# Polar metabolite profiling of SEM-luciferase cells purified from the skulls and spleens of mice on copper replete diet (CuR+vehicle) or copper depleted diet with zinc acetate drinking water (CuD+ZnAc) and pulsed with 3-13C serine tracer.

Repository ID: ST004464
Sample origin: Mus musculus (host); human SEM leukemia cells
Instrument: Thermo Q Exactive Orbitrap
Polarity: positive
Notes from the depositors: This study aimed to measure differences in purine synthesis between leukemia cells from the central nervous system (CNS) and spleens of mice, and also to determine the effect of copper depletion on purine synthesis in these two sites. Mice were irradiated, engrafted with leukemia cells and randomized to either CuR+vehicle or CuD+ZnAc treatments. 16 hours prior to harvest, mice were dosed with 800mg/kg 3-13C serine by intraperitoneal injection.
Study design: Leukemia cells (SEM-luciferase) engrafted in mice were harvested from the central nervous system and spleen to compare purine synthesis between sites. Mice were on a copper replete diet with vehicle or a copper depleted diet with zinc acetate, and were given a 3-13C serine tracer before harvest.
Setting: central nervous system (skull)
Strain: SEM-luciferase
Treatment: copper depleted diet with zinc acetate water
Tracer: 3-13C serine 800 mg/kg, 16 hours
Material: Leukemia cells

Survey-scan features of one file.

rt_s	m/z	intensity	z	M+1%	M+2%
441	132.065	8.2e6	-	-	-
441	191.102	4.1e6	-	-	-
445	174.039	3.6e6	1	7	-
446	212.093	2.2e7	1	8	4
446	338.327	7.6e6	1	27	4
446	336.039	3.9e6	-	-	-
446	228.191	3.5e6	-	-	-
446	323.050	2.9e6	1	12	-
446	179.040	2.3e6	-	-	-
446	177.043	2.3e6	-	-	-
446	226.177	1.7e6	1	20	-
446	219.131	1.7e6	-	-	-
447	102.054	7.3e6	-	-	-
447	74.096	4.7e6	-	-	-
448	90.055	7.0e6	-	-	-
448	285.037	2.2e6	-	-	-
448	132.070	1.7e6	-	-	-
449	104.106	3.8e6	-	-	-
450	717.027	9.8e6	-	-	-
450	274.084	5.4e6	1	15	-
450	719.024	4.6e6	-	-	-
452	132.065	4.7e7	1	6	-
454	338.036	6.8e6	-	-	-
454	340.031	5.4e6	-	-	-
454	442.034	1.9e6	-	-	-
455	158.153	1.7e6	-	-	-
456	412.095	5.9e6	1	17	-
456	132.080	5.2e6	-	-	-
456	446.027	4.7e6	-	-	-
456	497.029	3.4e6	-	-	-
456	257.991	1.8e6	-	-	-
456	132.035	1.8e6	-	-	-
456	230.182	1.7e6	-	-	-
456	450.022	1.6e6	-	-	-
457	133.079	4.3e7	1	11	-
457	713.033	2.0e7	1	10	80
457	104.106	1.9e7	-	-	-
457	711.036	1.8e7	1	9	-
457	110.071	1.2e7	-	-	-
457	709.039	9.1e6	-	-	-
457	133.073	9.0e6	1	7	-
457	74.096	7.8e6	1	5	-
457	258.121	5.0e6	-	-	-
457	444.031	4.7e6	-	-	-
457	362.067	4.6e6	-	-	-
457	310.101	4.2e6	1	16	-
457	499.027	4.0e6	-	-	-
457	448.024	3.0e6	-	-	-
457	707.042	2.5e6	-	-	-
457	263.138	2.5e6	-	-	-
457	292.093	2.5e6	-	-	-
457	501.024	2.5e6	-	-	-
457	342.028	2.4e6	-	-	-
457	393.030	2.0e6	-	-	-
457	391.033	2.0e6	-	-	-
457	86.060	1.7e6	-	-	-
458	132.076	9.3e8	1	0	1
458	114.066	1.3e7	1	4	-
458	136.061	3.0e6	-	-	-
458	258.125	2.6e6	-	-	-
458	258.076	2.1e6	-	-	-
458	190.129	1.6e6	-	-	-
460	258.091	1.1e7	-	-	-
460	184.072	1.1e7	1	6	-
460	441.137	9.8e6	1	22	-
460	102.127	7.9e6	1	9	-
460	258.216	2.7e6	-	-	-
460	258.133	1.8e6	-	-	-
460	390.163	1.7e6	-	-	-
460	157.073	1.6e6	-	-	-
461	156.076	1.3e8	1	7	-
461	102.055	2.2e7	1	4	-
461	74.060	1.2e7	1	6	-
461	124.999	6.3e6	-	-	-
461	262.095	3.2e6	-	-	-
462	120.065	1.4e8	1	5	-
462	165.087	1.2e7	-	-	-
462	132.071	5.6e6	-	-	-
462	98.984	1.6e6	-	-	-
464	258.102	2.0e9	1	9	1
464	389.160	1.3e7	-	-	-
464	124.999	7.1e6	-	-	-
464	515.179	6.6e6	1	20	-
464	259.100	6.5e6	-	-	-
464	125.075	2.0e6	-	-	-
464	442.102	1.9e6	-	-	-
465	336.074	5.6e6	-	-	-
465	316.149	3.5e6	-	-	-
465	129.065	3.4e6	-	-	-
465	118.079	1.9e6	-	-	-
465	270.140	1.7e6	-	-	-
466	90.055	1.3e8	-	-	-
468	141.998	1.9e6	-	-	-
468	367.047	1.5e6	-	-	-
469	118.086	1.5e7	-	-	-
469	280.082	9.2e6	1	10	-
469	666.097	9.1e6	1	31	12
469	139.122	7.0e6	1	12	-
469	284.097	3.3e6	-	-	-
470	91.058	5.4e6	1	13	-
470	444.354	1.6e6	-	-	-
471	90.055	1.6e8	1	0	-
471	355.052	1.2e7	-	-	-
472	104.107	1.0e8	-	-	-
472	665.130	1.9e6	1	24	-
474	110.071	4.0e6	-	-	-
478	680.116	1.7e6	1	50	-
479	235.088	1.9e7	1	11	1
479	136.061	1.0e7	-	-	-
479	148.060	9.0e6	-	-	-
480	370.033	1.0e7	1	18	6
480	695.100	7.9e6	1	37	12
480	170.057	4.4e6	-	-	-
481	348.054	2.3e8	1	15	4
481	376.109	5.6e6	1	17	-
482	136.061	1.2e7	1	11	4
482	495.037	1.8e6	1	25	-
484	128.017	8.5e6	-	-	-
484	108.011	2.6e6	-	-	-
485	104.107	3.8e8	1	6	-
485	664.082	5.2e7	1	30	-
485	598.065	4.6e6	1	23	-
485	215.068	3.4e6	-	-	-
485	458.075	2.8e6	1	16	8
485	167.153	2.8e6	-	-	-
485	708.099	2.3e6	1	25	-
485	583.081	2.1e6	-	-	-
485	126.015	2.0e6	-	-	-
485	465.070	1.9e6	-	-	-
486	723.081	4.0e6	1	32	19
486	147.069	1.8e6	-	-	-
486	848.099	1.8e6	1	35	-
487	273.010	2.3e6	-	-	-
488	131.053	1.0e7	-	-	-
488	398.011	6.0e6	1	12	-
488	523.014	5.7e6	-	-	-
488	789.099	5.6e6	1	33	14
488	645.064	5.5e6	1	39	-
488	108.011	4.6e6	-	-	-
488	914.118	4.4e6	1	34	20
488	645.565	2.0e6	2	106	-
488	708.571	1.9e6	-	-	-
489	126.021	4.8e8	1	0	4
489	501.036	3.3e7	1	12	16
489	376.032	1.9e7	1	7	12
489	123.055	1.7e7	-	-	-
489	127.025	1.2e7	-	-	-
489	751.063	6.9e6	1	26	30
489	552.049	5.3e6	1	25	-
489	773.045	5.0e6	1	26	31
489	582.557	4.7e6	2	65	-
489	520.050	4.4e6	2	48	-
489	127.021	3.9e6	-	-	-
489	707.572	3.5e6	2	49	-
489	770.081	3.3e6	1	35	-
489	876.081	3.0e6	1	31	31
489	832.589	1.7e6	1	77	-
490	251.030	8.4e7	1	4	9
490	626.046	1.7e7	1	21	25
490	84.044	1.3e7	-	-	-
490	143.048	4.0e6	-	-	-
490	518.059	3.4e6	1	14	-
492	90.055	2.4e7	-	-	-
492	167.048	1.0e7	1	6	6
492	101.070	4.3e6	-	-	-
492	124.086	2.9e6	-	-	-
493	147.076	3.6e8	1	0	1
493	148.073	2.9e6	-	-	-
493	126.025	2.9e6	-	-	-
493	144.982	2.8e6	-	-	-
493	127.018	1.9e6	-	-	-
493	126.015	1.7e6	-	-	-
494	131.053	1.1e7	1	3	-
494	148.003	7.7e6	-	-	-
494	194.065	2.4e6	1	10	-
494	449.025	1.5e6	-	-	-
495	148.079	2.1e7	1	3	-
495	368.063	2.8e6	-	-	-
495	147.071	2.0e6	-	-	-
496	132.076	1.5e7	-	-	-
496	147.070	2.3e6	-	-	-
497	128.017	1.3e7	1	9	-
498	90.055	2.1e7	-	-	-
500	141.018	1.7e6	-	-	-
501	333.072	1.6e8	1	13	4
501	473.090	1.5e7	1	16	4
501	104.110	1.6e6	-	-	-
502	177.039	9.4e6	1	7	-
503	361.166	2.0e6	-	-	-
506	116.034	3.9e6	-	-	-
506	335.077	2.5e6	-	-	-
506	361.040	2.4e6	1	20	-
506	177.086	2.1e6	-	-	-
506	88.039	2.0e6	-	-	-
508	133.060	6.3e7	1	4	-
508	102.127	6.3e6	-	-	-
508	87.055	5.1e6	-	-	-
508	134.044	4.4e6	-	-	-
508	537.007	2.5e6	-	-	-
508	326.094	2.4e6	1	15	-
